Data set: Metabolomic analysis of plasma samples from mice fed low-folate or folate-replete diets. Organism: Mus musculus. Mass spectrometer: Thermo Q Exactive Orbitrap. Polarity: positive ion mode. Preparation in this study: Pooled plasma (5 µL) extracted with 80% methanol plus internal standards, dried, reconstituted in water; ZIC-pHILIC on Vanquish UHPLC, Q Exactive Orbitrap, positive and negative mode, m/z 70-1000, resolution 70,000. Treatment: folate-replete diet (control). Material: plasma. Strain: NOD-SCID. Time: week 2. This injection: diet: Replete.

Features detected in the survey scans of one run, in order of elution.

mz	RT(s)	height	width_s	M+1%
438.842	654	4.4e5	9	-
755.612	654	4.2e5	7	-
256.928	654	3.9e5	22	-
336.894	655	6.1e5	19	-
358.876	655	3.7e5	19	-
223.075	655	3.6e5	9	-
776.537	657	7.7e5	12	-
755.547	657	3.2e5	12	-
278.909	657	2.9e5	22	-
212.105	657	2.7e5	19	-
797.726	658	4.4e5	12	-
846.982	660	5.6e5	21	-
798.212	660	3.5e5	8	-
755.795	660	3.5e5	8	-
735.750	661	9.1e5	13	-
822.336	661	6.1e5	8	-
776.624	662	8.6e5	25	-
380.858	665	4.4e5	33	-
212.106	665	2.2e5	8	-
716.860	666	5.1e5	8	-
755.743	666	5.0e5	14	-
776.596	666	3.4e5	9	-
775.156	666	3.1e5	9	-
735.487	666	3.0e5	11	-
797.664	667	3.5e5	16	-
798.725	668	5.2e5	22	-
717.012	668	4.6e5	6	-
776.127	668	4.5e5	9	-
798.901	668	4.1e5	9	-
873.515	669	5.2e5	14	-
276.196	669	2.5e5	15	-
847.228	671	6.4e5	15	-
798.840	671	4.9e5	8	-
836.607	671	4.4e5	8	-
347.180	671	3.3e5	8	-
796.947	671	2.5e5	7	-
755.659	673	7.3e5	13	-
814.627	673	3.7e5	93	-
309.165	674	9.9e5	14	-
776.565	674	8.4e5	14	-
755.712	674	6.1e5	8	-
873.453	674	5.6e5	7	-
295.150	674	5.4e5	12	-
291.155	674	3.8e5	8	-
798.782	675	9.5e5	14	-
822.219	675	7.5e5	33	-
931.679	675	6.5e5	7	-
776.512	675	4.2e5	16	-
820.836	675	4.0e5	9	-
716.518	675	3.2e5	9	-
822.805	675	2.6e5	9	-
798.754	677	7.1e5	22	-
735.289	677	3.7e5	19	-
735.774	678	9.1e5	8	-
776.101	678	3.7e5	12	-
754.068	678	3.3e5	11	-
733.773	678	3.0e5	11	-
755.122	679	7.5e5	8	-
205.118	679	6.3e5	11	-
234.145	679	2.9e5	18	-
847.163	680	6.3e5	14	-
735.382	680	4.8e5	11	-
755.496	680	2.6e5	8	-
291.130	681	4.7e5	8	-
755.767	681	4.3e5	11	-
734.568	681	3.6e5	56	-
735.826	681	3.0e5	7	-
175.144	682	6.3e5	20	-
798.697	682	5.8e5	9	-
142.948	682	4.6e5	83	-
873.703	682	3.0e5	11	-
235.913	682	2.8e5	123	-
836.608	682	2.4e5	31	-
822.039	682	2.3e5	13	-
733.959	684	3.1e5	11	-
704.576	684	2.9e5	70	-
755.847	685	5.1e5	28	-
755.388	685	4.0e5	7	-
212.105	686	2.4e5	25	-
755.209	687	3.1e5	6	-
735.884	688	2.7e5	6	-
776.624	690	5.9e5	13	-
735.749	691	5.7e5	7	-
735.325	691	3.0e5	5	-
221.149	692	7.9e5	14	-
755.742	692	5.2e5	7	-
847.256	692	3.1e5	9	-
430.098	693	1.0e6	11	44
298.052	693	2.7e5	9	-
733.775	693	2.2e5	7	-
434.105	694	2.7e5	6	-
847.407	694	2.3e5	7	-
798.957	695	5.0e5	11	-
755.523	695	4.9e5	11	-
755.606	695	4.7e5	6	-
130.050	697	2.4e5	97	-
814.686	697	2.0e5	9	-
785.650	697	1.6e5	12	-
277.103	698	9.6e5	9	-
735.801	698	4.6e5	12	-
290.145	698	2.9e5	10	-
847.197	699	6.4e5	7	-
822.219	699	3.7e5	8	-
392.055	699	2.6e5	8	-
83.060	700	2.5e5	392	-
298.137	703	3.1e5	10	-
755.634	704	3.8e5	15	-
776.681	704	3.3e5	12	-
735.776	706	3.9e5	8	-
776.819	706	2.0e5	11	-
673.229	707	4.9e5	84	-
405.198	707	1.8e5	26	-
262.139	709	5.9e5	23	-
800.613	710	2.7e5	21	-
290.087	710	2.2e5	63	-
164.930	710	2.0e5	37	-
212.105	710	1.9e5	7	-
847.073	711	2.7e5	13	-
138.055	713	3.8e5	82	-
218.150	714	1.7e5	13	-
735.825	716	2.4e5	11	-
212.105	716	1.9e5	6	-
617.179	716	1.1e5	8	-
735.321	717	1.5e5	12	-
674.230	717	1.4e5	17	-
220.925	718	1.9e5	38	-
201.984	719	4.1e5	14	-
735.725	719	2.2e5	7	-
735.673	719	1.7e5	8	-
144.066	719	1.2e5	13	-
130.086	720	8.7e5	19	-
129.102	720	3.5e5	18	-
212.104	722	2.2e5	38	-
811.665	722	2.1e5	46	-
235.080	722	1.7e5	26	-
524.371	722	1.3e5	8	-
147.113	723	9.5e5	18	-
641.148	723	3.3e5	12	-
309.165	723	2.9e5	32	-
798.783	723	2.1e5	21	-
228.196	724	3.0e5	138	-
635.140	724	2.4e5	12	-
310.087	725	6.0e5	11	-
307.083	725	4.6e5	12	-
822.302	725	2.8e5	6	-
250.051	726	5.0e5	42	-
147.076	726	1.6e5	65	-
735.720	728	3.2e5	5	-
109.101	728	1.4e5	25	-
809.586	730	2.2e5	52	-
128.953	730	2.1e5	30	-
556.137	731	1.5e5	6	-
175.144	732	6.7e5	8	-
735.571	732	2.4e5	27	-
873.576	732	2.1e5	10	-
375.053	733	1.6e5	7	-
164.920	735	2.8e5	16	-
155.107	736	2.4e5	96	-
787.664	736	2.4e5	57	-
365.206	736	1.6e5	109	-
126.103	736	1.6e5	25	-
87.511	736	1.3e5	21	-
193.134	736	1.2e5	8	-
142.939	737	6.3e5	15	-
262.888	737	3.5e5	14	-
785.650	738	1.8e5	25	-
176.961	739	4.4e5	13	-
864.575	739	2.7e5	12	-
290.072	739	1.5e5	8	-
813.681	741	4.5e5	33	-
137.983	741	2.9e5	12	-
270.156	741	2.0e5	36	-
220.916	741	1.8e5	8	-
121.966	741	1.7e5	81	-
252.977	741	1.6e5	6	-
248.021	742	2.8e5	6	-
133.028	742	2.7e5	7	-
173.154	742	1.2e5	6	-
212.106	743	3.5e5	35	-
755.711	743	3.3e5	11	-
836.545	743	2.1e5	16	-
838.558	743	1.9e5	11	-
215.094	743	1.7e5	16	-
369.351	743	1.5e5	6	-
212.081	743	1.5e5	15	-
212.014	743	1.5e5	9	-
202.180	744	1.7e5	86	-
735.722	744	1.4e5	12	-
214.099	745	3.8e5	51	-
212.087	745	3.6e5	26	-
152.047	745	2.2e5	80	-
168.138	745	1.6e5	64	-
210.061	746	9.6e5	6	-
193.034	746	3.9e5	6	-
383.217	746	3.6e5	510	-
87.399	746	2.8e5	168	-
194.085	746	2.6e5	69	-
213.094	746	2.5e5	58	-
814.685	746	2.4e5	44	-
84.284	746	1.7e5	72	-
103.955	746	1.7e5	87	-
212.177	746	1.6e5	20	-
617.178	746	1.5e5	6	-
212.109	746	1.4e5	11	-
312.970	748	1.8e5	6	-
84.508	748	1.8e5	72	-
256.030	749	4.5e5	14	-
172.116	749	1.3e5	61	-
297.056	750	3.5e5	14	-
274.041	750	1.9e5	12	-
177.102	751	2.2e5	54	-
230.990	751	2.0e5	6	-
798.323	751	1.6e5	12	-
407.030	751	1.6e5	6	-
112.087	752	3.9e5	115	-
128.107	752	9.3e4	5	-
236.998	753	5.5e5	12	-
402.226	753	2.2e5	12	-
213.121	753	1.5e5	8	-
74.060	753	9.7e4	9	-
798.668	756	3.0e5	11	-
70.065	758	4.3e5	19	-
344.184	758	3.9e5	14	-
155.079	758	3.5e5	19	-
168.069	759	2.8e5	60	-
177.061	759	2.0e5	17	-
215.094	759	1.2e5	34	-
165.113	762	2.0e5	89	-
248.170	763	2.8e5	91	-
797.098	763	2.4e5	8	-
212.106	763	2.4e5	28	-
755.634	763	2.1e5	7	-
194.118	763	2.1e5	110	-
110.071	763	1.4e5	36	-
109.101	763	1.3e5	37	-
901.597	763	1.1e5	7	-
190.138	763	1.1e5	9	-
144.066	764	1.2e5	101	-
774.533	764	1.1e5	10	-
241.031	766	9.8e4	39	-
137.071	768	6.2e5	20	-
104.071	768	3.1e5	128	-
755.604	768	2.6e5	27	-
126.103	768	1.6e5	47	-
188.139	769	1.7e5	16	-
158.154	769	1.5e5	57	-
163.133	769	1.0e5	42	-
162.076	769	9.7e4	12	-
803.464	770	1.8e5	7	-
617.178	770	1.1e5	27	-
372.216	771	2.3e5	13	-
832.581	771	1.6e5	12	-
144.102	772	1.8e5	17	-
186.124	772	1.1e5	25	-
123.964	772	1.1e5	28	-
302.182	774	1.9e5	17	-
84.081	774	1.1e5	18	-
207.124	774	7.6e4	19	-
901.818	775	2.4e5	10	-
822.159	775	9.8e4	6	-
735.828	776	2.3e5	8	-
205.086	776	1.1e5	29	-
145.985	776	1.1e5	31	-
125.090	776	9.8e4	27	-
674.231	776	8.3e4	19	-
735.697	777	1.2e5	13	-
257.149	777	1.2e5	27	-
250.051	780	4.6e5	41	-
142.948	782	2.0e5	45	-
312.177	782	1.3e5	16	-
236.073	782	1.1e5	36	-
384.221	782	7.5e4	34	-
192.131	782	7.4e4	38	-
164.067	783	1.2e5	58	-
405.199	784	1.3e5	33	-
226.180	784	7.4e4	29	-
853.558	787	9.9e4	10	-
391.960	787	9.6e4	35	-
212.106	788	1.2e5	34	-
144.927	788	1.2e5	36	-
160.108	788	8.9e4	13	-
128.953	789	4.7e5	39	-
164.930	789	1.5e5	40	-
220.925	789	1.5e5	45	-
396.915	789	9.7e4	32	-
217.107	789	7.5e4	53	-
308.091	804	1.4e5	17	-
130.079	805	7.7e4	24	-
311.095	805	7.3e4	9	-
246.181	806	1.5e5	17	-
147.105	808	2.2e5	25	-
231.069	808	1.3e5	11	-
130.105	809	1.4e5	10	-
358.200	810	4.6e5	27	-
130.080	810	2.4e5	11	-
293.218	810	1.6e5	22	-
147.106	811	4.3e5	11	-
147.065	811	1.9e5	22	-
315.200	811	8.9e4	23	-
208.154	811	8.3e4	39	-
273.068	811	8.1e4	24	-
434.334	812	8.1e4	63	-
191.103	814	1.8e5	19	-
477.270	814	9.0e4	16	-
154.124	815	1.9e5	19	-
136.100	815	1.5e5	22	-
112.076	815	1.3e5	23	-
353.147	815	7.5e4	25	-
315.187	816	3.5e5	22	-
101.107	816	1.8e5	17	-
185.069	816	1.7e5	28	-
147.107	817	3.7e5	19	-
130.125	818	1.9e5	17	-
207.051	818	1.8e5	31	-
147.121	818	1.3e5	23	-
130.093	818	1.2e5	24	-
289.053	818	1.0e5	28	-
147.123	818	9.1e4	16	-
80.049	818	7.4e4	63	-
148.110	820	4.1e5	19	-
147.108	820	3.8e5	14	-
90.094	820	2.2e5	21	-
131.083	820	1.9e5	18	-
137.116	820	1.3e5	19	-
199.091	820	1.2e5	24	-
527.252	820	1.2e5	22	-
435.146	820	8.4e4	21	-
316.189	820	7.8e4	18	-
505.257	820	7.6e4	18	-
130.082	821	2.8e5	16	-
177.109	821	2.0e5	24	-
337.169	821	1.9e5	24	-
331.165	821	1.2e5	23	-
102.091	821	9.5e4	22	-
413.164	822	1.3e5	22	-
147.103	822	8.3e4	19	-
359.164	823	3.8e5	24	-
147.067	823	1.3e5	16	-
402.164	823	1.2e5	34	-
130.049	823	1.1e5	19	-
226.086	823	1.0e5	39	-
210.109	824	1.5e5	36	-
311.035	824	7.9e4	33	-
209.075	828	1.2e5	37	-
303.214	829	1.1e5	17	-
231.069	831	1.4e5	23	-
212.087	831	7.3e4	8	-
918.196	834	1.2e5	8	-
363.046	834	9.2e4	39	-
975.208	835	3.1e5	16	-
918.595	835	1.2e5	8	-
803.229	837	3.0e5	6	-
910.194	837	2.6e5	23	93
758.716	837	2.4e5	7	-
910.127	837	2.2e5	14	-
803.172	837	2.1e5	12	-
853.557	838	4.5e5	16	-
910.260	838	3.5e5	18	-
910.062	838	2.5e5	19	117
853.307	838	2.3e5	17	-
910.662	838	1.8e5	11	-
853.743	838	1.8e5	14	-
803.112	838	1.6e5	17	-
915.657	838	1.2e5	17	-
915.528	838	1.1e5	16	-
165.088	838	7.9e4	21	-
803.289	839	4.6e5	5	-
910.328	839	3.2e5	18	-
975.136	839	3.0e5	10	-
803.584	839	1.8e5	11	-
758.772	839	1.7e5	8	-
858.618	839	1.5e5	7	-
853.495	840	4.0e5	11	-
175.057	840	3.4e5	8	-
853.369	840	3.2e5	10	-
853.432	840	2.8e5	12	-
910.595	840	2.3e5	18	-
860.871	840	1.3e5	11	-
175.110	841	6.2e5	16	-
910.462	841	3.7e5	22	-
807.993	841	2.0e5	6	-
173.154	841	1.2e5	310	-
175.104	841	1.2e5	12	-
175.179	843	4.0e5	7	-
803.407	843	2.6e5	24	-
915.592	843	1.8e5	16	-
975.633	843	1.8e5	11	-
980.848	843	1.6e5	20	-
918.327	843	1.4e5	11	-
872.687	843	1.3e5	7	-
317.059	843	8.5e4	17	-
853.244	844	2.4e5	14	-
918.129	844	1.7e5	17	-
175.107	844	1.7e5	24	-
975.492	845	4.6e5	8	-
975.279	845	3.3e5	18	-
853.681	845	3.2e5	12	-
758.885	845	2.9e5	12	-
184.130	845	2.9e5	19	-
235.057	845	2.4e5	19	-
